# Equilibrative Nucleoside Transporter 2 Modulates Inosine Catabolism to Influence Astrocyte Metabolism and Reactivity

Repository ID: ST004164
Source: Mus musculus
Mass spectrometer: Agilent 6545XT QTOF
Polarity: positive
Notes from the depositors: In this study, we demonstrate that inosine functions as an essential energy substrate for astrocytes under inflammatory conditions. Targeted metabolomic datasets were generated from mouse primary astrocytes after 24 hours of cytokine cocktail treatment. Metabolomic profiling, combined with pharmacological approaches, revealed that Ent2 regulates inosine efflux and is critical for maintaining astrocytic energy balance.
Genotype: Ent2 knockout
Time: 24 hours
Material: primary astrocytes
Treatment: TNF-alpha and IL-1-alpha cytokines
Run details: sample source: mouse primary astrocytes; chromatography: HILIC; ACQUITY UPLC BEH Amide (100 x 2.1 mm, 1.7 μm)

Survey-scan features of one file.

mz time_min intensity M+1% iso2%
143.026 2.43 8.5e2 - -
229.063 2.43 3.1e2 - -
169.133 2.43 2.7e2 - -
193.119 2.44 1.2e3 - -
169.061 2.44 4.4e2 - -
222.113 2.44 4.2e2 - -
292.096 2.44 4.6e2 - -
160.901 2.44 4.6e2 - -
98.975 2.45 1.6e3 - -
156.029 2.45 3.4e2 - -
143.154 2.46 4.8e2 - -
372.247 2.46 3.5e2 - -
196.168 2.46 3.0e2 - -
111.055 2.46 2.9e2 - -
162.013 2.47 5.3e2 - -
132.076 2.47 4.4e2 - -
78.005 2.47 3.1e2 - -
244.091 2.48 5.0e2 - -
128.126 2.48 4.1e2 - -
101.060 2.49 9.3e2 - -
130.142 2.49 8.9e2 - -
108.055 2.49 6.1e2 - -
113.016 2.49 5.5e2 - -
111.080 2.49 5.4e2 - -
519.381 2.49 3.3e2 - -
180.102 2.49 2.5e2 - -
181.005 2.49 1.5e3 - -
369.151 2.49 1.4e3 - -
153.010 2.49 1.3e3 - -
134.060 2.49 1.2e3 - -
201.110 2.49 9.1e2 - -
262.002 2.49 8.7e2 - -
129.010 2.49 8.4e2 - -
69.070 2.49 7.7e2 - -
329.158 2.49 7.1e2 - -
275.979 2.49 6.4e2 - -
385.125 2.49 6.4e2 - -
94.041 2.49 6.3e2 - -
439.173 2.49 6.0e2 - -
364.196 2.49 5.7e2 - -
347.168 2.49 5.5e2 - -
182.000 2.49 5.3e2 - -
106.066 2.49 5.0e2 - -
125.015 2.49 4.8e2 - -
129.054 2.49 4.6e2 - -
183.002 2.49 4.5e2 - -
228.005 2.49 3.5e2 - -
155.007 2.49 3.4e2 - -
155.026 2.49 3.4e2 - -
116.071 2.49 3.2e2 - -
229.129 2.49 3.1e2 - -
497.022 2.50 4.6e2 - -
156.112 2.50 4.0e2 - -
297.961 2.50 3.2e2 - -
391.284 2.50 2.8e2 - -
204.044 2.51 1.2e3 - -
125.071 2.51 7.9e2 - -
101.017 2.51 7.5e2 - -
228.191 2.51 6.1e2 - -
233.014 2.51 5.1e2 - -
198.123 2.51 4.7e2 - -
85.084 2.52 1.5e3 - -
281.988 2.52 5.0e2 - -
261.174 2.52 2.6e2 - -
138.066 2.53 1.5e3 - -
104.053 2.53 8.0e2 - -
140.126 2.53 4.0e2 - -
196.144 2.54 7.0e2 - -
134.117 2.54 3.5e2 - -
87.044 2.54 3.2e2 - -
221.059 2.54 1.5e3 - -
358.049 2.54 1.2e3 - -
374.023 2.54 1.1e3 - -
305.025 2.54 9.0e2 - -
259.165 2.54 8.1e2 - -
114.092 2.54 3.8e2 - -
217.027 2.55 6.8e2 - -
394.120 2.55 5.0e2 - -
59.060 2.56 1.3e3 - -
313.186 2.56 6.5e2 - -
172.181 2.56 5.3e2 - -
90.110 2.57 4.1e2 - -
159.065 2.58 1.3e3 - -
283.069 2.58 1.3e3 - -
201.087 2.58 9.5e2 - -
155.081 2.58 5.2e2 - -
100.040 2.58 4.5e2 - -
111.055 2.58 4.4e2 - -
219.043 2.59 1.5e3 - -
228.098 2.59 8.0e2 - -
174.014 2.59 5.6e2 - -
299.043 2.59 5.5e2 - -
144.065 2.59 4.2e2 - -
160.097 2.59 7.5e2 - -
454.220 2.59 3.2e2 - -
100.076 2.60 1.1e3 - -
150.058 2.60 6.7e2 - -
303.185 2.61 1.1e3 - -
155.070 2.61 4.6e2 - -
73.065 2.61 3.0e2 - -
133.031 2.62 8.9e2 - -
194.117 2.62 8.5e2 - -
156.139 2.62 5.4e2 - -
121.101 2.63 6.8e2 - -
109.064 2.63 6.3e2 - -
152.057 2.63 3.8e2 - -
195.138 2.63 3.8e2 - -
217.063 2.63 3.2e2 - -
141.091 2.64 3.7e2 - -
251.982 2.64 3.6e2 - -
142.122 2.64 3.6e2 - -
125.107 2.64 1.6e3 - -
130.159 2.64 8.2e2 - -
197.176 2.64 6.6e2 - -
218.113 2.64 5.2e2 - -
128.070 2.64 4.4e2 - -
427.376 2.64 4.1e2 - -
122.096 2.64 3.9e2 - -
342.195 2.65 1.4e3 - -
201.101 2.65 7.1e2 - -
391.283 2.65 3.9e2 - -
181.123 2.65 3.5e2 - -
425.362 2.65 3.3e2 - -
74.060 2.65 3.1e2 - -
237.193 2.65 2.9e2 - -
143.117 2.66 7.4e2 - -
146.118 2.66 5.4e2 - -
144.927 2.66 5.3e2 - -
211.134 2.66 3.4e2 - -
102.055 2.67 1.1e3 - -
202.179 2.67 6.2e2 - -
126.066 2.67 5.6e2 - -
123.055 2.68 1.6e3 - -
178.086 2.68 1.4e3 - -
116.016 2.68 1.3e3 - -
137.097 2.68 4.3e2 - -
243.043 2.68 4.1e2 - -
166.107 2.68 3.0e2 - -
104.071 2.69 1.5e3 - -
81.045 2.69 7.9e2 - -
145.104 2.69 5.3e2 - -
99.055 2.69 7.0e2 - -
157.086 2.69 3.6e2 - -
110.059 2.69 3.3e2 - -
116.071 2.70 3.7e2 - -
398.031 2.71 1.6e3 - -
88.087 2.71 9.2e2 - -
420.014 2.71 8.9e2 - -
130.086 2.71 7.8e2 - -
78.984 2.71 2.5e2 - -
795.056 2.72 7.5e2 - -
222.112 2.72 6.9e2 - -
337.142 2.72 2.9e2 - -
85.065 2.73 4.2e2 - -
121.064 2.73 3.7e2 - -
288.288 2.73 2.6e2 - -
123.044 2.74 1.4e3 - -
163.976 2.74 1.1e3 - -
501.064 2.74 1.0e3 - -
242.132 2.74 5.7e2 - -
648.059 2.74 5.5e2 - -
376.050 2.74 4.8e2 - -
525.043 2.74 4.7e2 - -
435.986 2.74 4.5e2 - -
108.080 2.74 4.3e2 - -
539.019 2.74 4.1e2 - -
112.095 2.74 4.0e2 - -
359.123 2.74 4.0e2 - -
95.049 2.74 6.8e2 - -
626.078 2.74 6.3e2 - -
147.077 2.74 5.3e2 - -
183.102 2.74 3.8e2 - -
393.285 2.74 3.4e2 - -
91.054 2.75 9.5e2 - -
775.071 2.75 6.3e2 - -
189.086 2.75 4.9e2 - -
147.044 2.75 4.9e2 - -
303.184 2.75 4.5e2 - -
141.055 2.75 4.3e2 - -
253.032 2.75 3.8e2 - -
99.099 2.75 3.7e2 - -
156.077 2.75 3.5e2 - -
103.086 2.76 1.5e3 - -
119.049 2.76 6.8e2 - -
214.190 2.76 5.7e2 - -
670.040 2.76 5.4e2 - -
111.055 2.76 4.1e2 - -
774.075 2.76 4.0e2 - -
198.086 2.76 3.5e2 - -
273.016 2.77 7.0e2 - -
234.127 2.77 6.2e2 - -
166.059 2.77 6.2e2 - -
545.027 2.77 5.3e2 - -
90.110 2.77 5.0e2 - -
128.125 2.77 3.4e2 - -
189.134 2.78 1.5e3 - -
110.096 2.78 1.2e3 - -
127.024 2.78 9.3e2 - -
276.101 2.78 6.5e2 - -
266.233 2.78 6.3e2 - -
166.134 2.78 4.5e2 - -
108.044 2.78 2.5e2 - -
811.029 2.78 2.4e2 - -
263.167 2.78 1.2e3 - -
222.196 2.78 1.0e3 - -
55.054 2.78 8.2e2 - -
153.138 2.78 8.1e2 - -
70.065 2.79 1.2e3 - -
96.080 2.79 8.1e2 - -
174.160 2.79 6.3e2 - -
81.913 2.79 3.0e2 - -
567.008 2.79 2.5e2 - -
208.180 2.80 7.9e2 - -
113.071 2.80 7.2e2 - -
130.097 2.80 6.5e2 - -
98.060 2.81 7.5e2 - -
294.999 2.81 6.2e2 - -
85.910 2.81 4.8e2 - -
441.995 2.81 4.5e2 - -
335.105 2.81 4.3e2 - -
140.124 2.81 3.3e2 - -
142.086 2.82 4.0e2 - -
479.951 2.82 3.0e2 - -
201.160 2.83 7.6e2 - -
103.955 2.83 6.7e2 - -
342.236 2.83 4.1e2 - -
157.169 2.83 3.6e2 - -
261.174 2.83 3.3e2 - -
145.050 2.83 1.1e3 - -
189.018 2.83 2.7e2 - -
185.960 2.84 1.5e3 - -
94.065 2.84 8.8e2 - -
123.044 2.93 6.1e2 - -
165.054 2.93 1.4e3 - -
200.094 2.93 1.3e3 - -
182.082 2.93 1.2e3 - -
342.232 2.93 5.1e2 - -
250.127 2.93 3.8e2 - -
93.044 2.94 9.2e2 - -
189.018 2.94 6.3e2 - -
125.026 2.94 4.8e2 - -
457.963 2.94 3.7e2 - -
77.038 2.94 3.4e2 - -
156.113 2.95 5.9e2 - -
144.102 2.96 1.4e3 - -
163.970 2.96 1.3e3 - -
104.082 2.96 7.4e2 - -
55.054 2.96 6.1e2 - -
93.011 2.96 5.7e2 - -
115.075 2.96 3.6e2 - -
116.126 2.96 3.1e2 - -
101.060 2.96 3.0e2 - -
196.144 2.97 9.8e2 - -
226.091 2.97 6.6e2 - -
294.997 2.97 4.9e2 - -
104.071 2.98 9.5e2 - -
143.154 2.98 7.4e2 - -
310.965 2.98 6.1e2 - -
130.159 2.98 5.9e2 - -
162.113 2.98 5.6e2 - -
103.086 2.98 5.4e2 - -
158.997 2.98 5.2e2 - -
114.066 2.98 5.0e2 - -
441.995 2.98 4.0e2 - -
359.123 2.98 3.2e2 - -
156.076 2.98 2.9e2 - -
420.012 2.98 7.5e2 - -
160.097 2.98 6.2e2 - -
241.201 2.98 5.6e2 - -
435.983 2.98 4.9e2 - -
119.089 2.98 4.8e2 - -
262.122 2.98 4.1e2 - -
106.087 2.98 4.0e2 - -
296.244 2.98 3.6e2 - -
79.054 2.98 2.9e2 - -
108.080 2.98 2.8e2 - -
116.107 2.99 1.1e3 - -
140.126 2.99 4.4e2 - -
167.107 2.99 4.1e2 - -
297.159 2.99 3.8e2 - -
81.070 2.99 3.4e2 - -
99.044 2.99 3.3e2 - -
330.231 2.99 3.2e2 - -
670.039 3.00 4.9e2 - -
168.043 3.00 3.2e2 - -
223.977 3.00 2.9e2 - -
273.013 3.01 7.2e2 - -
795.054 3.01 7.0e2 - -
361.189 3.01 6.0e2 - -
545.026 3.02 3.4e2 - -
95.086 3.02 3.3e2 - -
183.059 3.03 4.1e2 - -
271.158 3.03 1.2e3 - -
1023.101 3.03 6.5e2 - -
539.018 3.03 6.3e2 - -
120.102 3.04 1.4e3 - -
376.050 3.04 1.3e3 - -
751.093 3.04 9.1e2 - -
876.106 3.04 8.5e2 - -
395.024 3.04 5.9e2 - -
898.086 3.04 3.9e2 - -
400.024 3.04 3.3e2 - -
288.983 3.05 8.0e2 - -
387.035 3.05 4.3e2 - -
96.995 3.05 3.2e2 - -
413.998 3.06 9.3e2 - -
648.058 3.06 7.9e2 - -
174.124 3.07 2.7e2 - -
163.972 3.08 1.5e3 - -
186.087 3.08 1.3e3 - -
435.983 3.08 4.1e2 - -
131.117 3.08 1.6e3 - -
123.055 3.09 1.4e3 - -
59.060 3.09 1.3e3 - -
185.960 3.09 1.0e3 - -
316.981 3.09 6.0e2 - -
310.965 3.09 5.5e2 - -
332.955 3.09 4.3e2 - -
112.076 3.10 1.4e3 - -
129.102 3.10 7.1e2 - -
213.207 3.10 4.6e2 - -
248.149 3.11 1.1e3 - -
102.091 3.11 6.2e2 - -
125.071 3.11 5.7e2 - -
85.910 3.11 5.3e2 - -
79.042 3.11 4.6e2 - -
143.019 3.12 7.4e2 - -
100.075 3.12 7.1e2 - -
90.110 3.12 6.6e2 - -
83.998 3.12 5.7e2 - -
91.054 3.12 3.5e2 - -
165.054 3.12 2.7e2 - -
90.091 3.13 1.1e3 - -
158.996 3.13 6.6e2 - -
148.097 3.13 4.3e2 - -
245.971 3.13 3.4e2 - -
98.060 3.13 8.7e2 - -
164.127 3.13 5.5e2 - -
78.034 3.13 4.6e2 - -
101.008 3.14 9.5e2 - -
202.101 3.14 5.8e2 - -
93.057 3.14 5.5e2 - -
304.167 3.14 4.5e2 - -
142.035 3.14 4.0e2 - -
156.077 3.14 3.9e2 - -
80.050 3.14 3.2e2 - -
202.154 3.14 2.7e2 - -
139.075 3.15 5.8e2 - -
287.207 3.15 5.5e2 - -
196.169 3.15 2.8e2 - -
158.092 3.16 1.4e3 - -
110.071 3.16 8.5e2 - -
217.118 3.16 6.5e2 - -
198.086 3.16 5.6e2 - -
136.062 3.16 3.7e2 - -
184.181 3.16 3.3e2 - -
56.049 3.16 3.2e2 - -
83.911 3.17 1.0e3 - -
153.138 3.17 6.9e2 - -
103.086 3.17 6.1e2 - -
147.077 3.17 6.0e2 - -
84.996 3.17 5.2e2 - -
81.070 3.17 5.0e2 - -
101.070 3.17 4.9e2 - -
180.978 3.17 3.1e2 - -
194.117 3.18 9.3e2 - -
229.155 3.18 6.2e2 - -
114.066 3.18 5.4e2 - -
55.054 3.18 5.2e2 - -
189.086 3.18 4.8e2 - -
125.025 3.18 4.5e2 - -
79.054 3.18 3.9e2 - -
105.954 3.18 3.8e2 - -
140.002 3.18 3.3e2 - -
82.065 3.18 1.1e3 - -
335.105 3.18 9.9e2 - -
205.060 3.18 5.5e2 - -
129.066 3.18 3.4e2 - -
109.101 3.18 3.4e2 - -
160.040 3.19 4.6e2 - -
121.102 3.19 4.0e2 - -
99.081 3.20 1.4e3 - -
73.085 3.20 1.2e3 - -
99.099 3.20 7.7e2 - -
167.107 3.20 5.4e2 - -
169.086 3.20 4.0e2 - -
108.080 3.20 3.2e2 - -
187.108 3.21 1.4e3 - -
96.080 3.21 8.5e2 - -
109.076 3.21 7.4e2 - -
95.086 3.21 4.4e2 - -
201.101 3.21 4.4e2 - -
56.049 3.21 4.0e2 - -
99.972 3.21 4.0e2 - -
210.196 3.21 3.0e2 - -
126.103 3.21 3.0e2 - -
246.138 3.21 2.9e2 - -
103.955 3.22 9.2e2 - -
121.040 3.22 3.8e2 - -
152.070 3.22 3.8e2 - -
